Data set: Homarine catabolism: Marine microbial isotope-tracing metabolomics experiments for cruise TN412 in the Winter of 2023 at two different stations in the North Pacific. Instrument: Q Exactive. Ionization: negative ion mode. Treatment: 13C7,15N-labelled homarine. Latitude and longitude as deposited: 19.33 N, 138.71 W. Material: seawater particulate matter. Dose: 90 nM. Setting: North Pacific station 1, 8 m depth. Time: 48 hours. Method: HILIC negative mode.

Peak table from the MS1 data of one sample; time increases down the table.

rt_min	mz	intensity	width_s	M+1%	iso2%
11.24	84.990	1.7e4	18	-	-
11.24	569.995	1.5e4	9	-	-
11.24	641.664	1.5e4	11	-	-
11.26	197.973	1.6e5	15	-	-
11.26	144.969	1.2e5	18	-	-
11.26	117.018	1.1e5	19	-	-
11.26	329.483	6.4e4	15	-	-
11.26	108.919	6.3e4	14	-	-
11.26	112.998	6.2e4	33	-	-
11.26	330.482	5.7e4	12	-	-
11.26	250.976	5.2e4	14	-	-
11.26	286.107	5.2e4	13	-	-
11.26	61.001	4.5e4	5	-	-
11.26	199.970	4.4e4	12	-	-
11.26	91.966	3.8e4	18	-	-
11.26	331.480	3.5e4	8	-	-
11.26	172.007	3.5e4	26	-	-
11.26	357.982	3.0e4	11	-	-
11.26	694.002	2.9e4	11	-	-
11.26	127.942	2.8e4	17	-	-
11.26	116.034	2.4e4	19	-	-
11.26	99.008	2.4e4	23	-	-
11.26	305.977	2.1e4	14	-	-
11.26	490.490	2.1e4	15	-	-
11.26	411.984	2.1e4	14	-	-
11.26	692.670	2.0e4	8	-	-
11.28	193.979	2.4e5	14	-	-
11.28	89.969	2.3e5	18	-	-
11.28	179.056	1.0e5	11	-	-
11.28	123.948	7.0e4	22	-	-
11.28	301.983	6.2e4	14	-	-
11.28	354.986	5.5e4	8	-	-
11.28	106.922	5.3e4	14	-	-
11.28	356.983	4.9e4	11	-	-
11.28	246.982	4.5e4	13	-	-
11.28	695.334	3.0e4	11	-	-
11.28	461.991	2.5e4	7	-	-
11.28	596.497	2.4e4	8	-	-
11.28	383.485	2.3e4	8	-	-
11.28	598.494	2.2e4	10	-	-
11.28	353.988	2.0e4	10	-	-
11.28	465.985	1.8e4	7	-	-
11.28	466.984	1.7e4	12	-	-
11.28	123.901	1.4e4	11	-	-
11.28	222.970	1.0e4	5	-	-
11.29	303.980	5.7e4	14	-	-
11.29	328.485	4.9e4	16	-	-
11.29	355.985	4.7e4	9	-	-
11.29	694.668	4.5e4	7	-	-
11.29	409.986	3.5e4	10	-	-
11.29	464.987	3.2e4	16	-	-
11.29	836.010	3.0e4	12	-	-
11.29	623.998	2.9e4	9	63	-
11.29	517.990	2.8e4	10	-	-
11.29	838.672	2.7e4	10	79	-
11.29	696.000	2.7e4	13	-	-
11.29	489.491	2.4e4	12	-	-
11.29	410.985	2.3e4	10	-	-
11.29	597.496	2.1e4	10	-	-
11.29	110.916	2.0e4	25	-	-
11.29	516.992	1.8e4	8	-	-
11.29	659.333	1.8e4	6	-	-
11.29	785.006	1.6e4	8	-	-
11.29	384.483	1.5e4	7	-	-
11.29	162.981	1.4e4	8	-	-
11.31	250.049	5.5e4	36	-	-
11.31	208.902	3.3e4	16	-	-
11.31	226.869	2.4e4	15	-	-
11.31	463.989	2.3e4	13	-	-
11.31	677.001	2.1e4	11	-	-
11.31	345.131	1.5e4	8	-	-
11.31	542.494	1.4e4	8	-	-
11.32	106.040	1.3e5	3	-	-
11.32	97.972	6.9e4	33	-	-
11.32	62.984	4.0e4	20	-	-
11.32	130.924	2.9e4	23	-	-
11.32	381.488	2.0e4	6	-	-
11.32	173.045	1.7e4	7	-	-
11.32	191.019	1.6e4	8	-	-
11.32	116.006	1.5e4	4	-	-
11.34	286.880	8.5e4	44	-	-
11.34	210.899	2.0e4	30	-	-
11.34	194.804	1.9e4	12	-	-
11.34	100.003	1.2e4	6	-	-
11.35	63.991	6.7e4	25	-	-
11.37	72.992	5.3e4	27	-	-
11.37	215.010	3.1e4	33	-	-
11.37	100.970	2.4e4	14	-	-
11.39	137.891	2.6e4	7	-	-
11.40	96.921	2.5e5	5	-	-
11.40	148.863	1.4e5	4	-	-
11.40	132.885	1.4e5	5	-	-
11.40	134.864	5.6e4	8	-	-
11.40	163.043	5.2e4	6	-	-
11.40	108.901	4.6e4	5	-	-
11.40	110.898	3.7e4	7	-	-
11.40	167.013	2.5e4	8	-	-
11.42	217.030	2.3e5	5	-	-
11.42	136.891	1.8e5	8	-	-
11.42	152.883	1.6e5	4	-	-
11.42	150.886	1.4e5	4	-	-
11.42	155.910	1.4e5	3	-	-
11.42	126.903	9.8e4	5	-	-
11.42	406.903	9.5e4	5	-	-
11.42	132.867	9.3e4	7	-	-
11.42	286.912	9.0e4	4	-	-
11.42	169.098	8.0e4	6	-	-
11.42	209.934	6.6e4	4	-	-
11.42	197.807	5.6e4	6	-	-
11.42	162.842	5.6e4	6	-	-
11.42	164.839	5.5e4	3	-	-
11.42	130.956	4.6e4	4	-	-
11.42	74.024	4.4e4	19	-	-
11.42	136.877	3.9e4	4	-	-
11.42	132.899	3.8e4	7	-	-
11.42	247.060	3.7e4	6	-	-
11.42	103.003	3.5e4	24	-	-
11.42	305.088	3.4e4	6	-	-
11.42	377.086	3.4e4	3	-	-
11.42	160.841	1.9e4	16	-	-
11.43	210.931	2.1e5	4	-	-
11.43	237.124	1.1e5	104	-	-
11.43	135.894	8.8e4	5	-	-
11.43	121.943	4.0e4	6	-	-
11.43	201.076	3.6e4	6	-	-
11.43	175.061	3.0e4	12	-	-
11.43	328.169	2.8e4	6	-	-
11.45	74.961	1.3e5	7	-	-
11.45	76.958	5.2e4	10	-	-
11.45	198.892	5.1e4	5	-	-
11.45	170.833	4.3e4	7	-	-
11.45	200.889	4.1e4	5	-	-
11.45	108.936	3.9e4	6	-	-
11.45	187.061	3.4e4	10	-	-
11.46	85.028	1.7e5	9	-	-
11.46	180.926	1.1e5	11	-	-
11.46	224.013	4.7e4	8	-	-
11.46	228.070	3.8e4	6	-	-
11.46	131.034	3.1e4	35	-	-
11.46	103.039	1.9e4	41	-	-
11.48	348.870	4.2e4	9	-	-
11.49	115.039	1.3e5	13	-	-
11.49	94.992	4.7e4	15	-	-
11.51	246.898	6.2e4	8	-	-
11.51	284.268	5.7e4	12	-	-
11.51	171.138	4.9e4	39	-	-
11.51	146.965	4.8e4	14	-	-
11.51	157.050	4.6e4	10	-	-
11.51	286.891	3.9e4	10	-	-
11.51	180.958	3.7e4	7	-	-
11.51	205.071	2.7e4	10	-	-
11.52	243.099	9.5e4	13	-	-
11.52	61.027	5.0e4	9	-	-
11.52	174.908	3.4e4	9	-	-
11.54	135.970	3.6e4	12	-	-
11.56	61.017	9.8e4	7	-	-
11.56	74.993	5.1e4	37	-	-
11.56	148.112	4.4e4	17	-	-
11.56	118.951	3.1e4	7	-	-
11.56	135.044	2.8e4	15	-	-
11.56	239.113	2.6e4	9	-	-
11.56	114.019	2.3e4	6	-	-
11.57	88.987	9.2e4	55	-	-
11.57	262.908	6.3e4	14	-	-
11.57	294.904	6.0e4	11	-	-
11.57	346.872	4.8e4	16	-	-
11.57	328.880	4.1e4	8	-	-
11.57	143.070	4.0e4	22	-	-
11.57	113.023	3.4e4	28	-	-
11.59	113.060	2.2e4	6	-	-
11.60	123.901	5.8e4	26	-	-
11.60	144.975	5.4e4	15	-	-
11.62	195.051	1.1e5	11	-	-
11.62	88.039	1.1e5	9	-	-
11.62	171.006	7.7e4	15	-	-
11.62	211.278	4.2e4	11	-	-
11.62	212.876	4.1e4	9	-	-
11.62	61.005	3.7e4	6	-	-
11.62	159.066	2.8e4	8	-	-
11.63	176.043	2.8e4	5	-	-
11.63	96.959	2.4e4	13	-	-
11.65	95.975	2.4e5	16	-	-
11.65	176.929	4.8e4	11	-	-
11.66	154.061	2.2e5	13	-	-
11.66	61.115	1.7e5	20	-	-
11.66	214.080	1.6e5	19	-	-
11.66	61.998	1.0e5	87	-	-
11.66	318.096	8.0e4	8	-	-
11.66	300.905	7.1e4	8	-	-
11.66	61.986	6.2e4	50	-	-
11.66	212.132	5.1e4	179	-	-
11.66	322.886	5.1e4	5	-	-
11.66	129.055	4.8e4	29	-	-
11.66	230.917	3.8e4	8	-	-
11.66	189.077	3.4e4	27	-	-
11.66	204.913	3.4e4	10	-	-
11.68	234.932	9.9e4	15	-	-
11.68	96.984	8.2e4	16	-	-
11.69	194.906	2.1e5	20	-	-
11.69	156.943	1.3e5	31	-	-
